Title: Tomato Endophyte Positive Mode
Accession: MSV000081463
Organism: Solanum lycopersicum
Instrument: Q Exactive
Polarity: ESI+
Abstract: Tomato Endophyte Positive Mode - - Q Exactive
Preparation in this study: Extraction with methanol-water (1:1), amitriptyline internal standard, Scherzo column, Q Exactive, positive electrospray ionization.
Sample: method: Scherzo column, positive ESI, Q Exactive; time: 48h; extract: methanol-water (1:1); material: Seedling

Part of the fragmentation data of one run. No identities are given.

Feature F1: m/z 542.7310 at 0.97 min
122.925 1.00 | 206.886 0.62 | 290.847 0.20

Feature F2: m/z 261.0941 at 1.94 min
86.096 0.04 | 148.060 0.01 | 243.047 0.11 | 261.094 1.00

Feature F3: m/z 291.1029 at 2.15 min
115.037 1.00 | 157.047 0.10 | 163.000 0.18 | 199.021 0.21 | 291.103 0.74

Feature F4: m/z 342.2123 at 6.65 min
117.091 0.24 | 135.102 0.31 | 180.063 1.00

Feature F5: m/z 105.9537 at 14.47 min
70.065 0.59 | 79.054 0.44 | 88.076 1.00 | 105.954 0.54

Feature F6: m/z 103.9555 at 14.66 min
80.940 0.08 | 86.097 1.00 | 87.005 0.08 | 87.044 0.34 | 103.956 0.16

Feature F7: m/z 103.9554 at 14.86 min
86.096 1.00 | 87.044 0.33 | 94.909 0.24

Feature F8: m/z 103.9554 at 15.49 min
86.096 1.00 | 87.100 0.14

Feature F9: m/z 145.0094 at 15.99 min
71.049 0.04 | 97.008 0.14 | 99.044 0.19 | 100.076 0.03 | 103.955 0.07 | 121.966 1.00 | 121.994 0.07 | 122.019 0.79 | 127.039 0.04 | 140.004 0.05 | 145.009 0.06
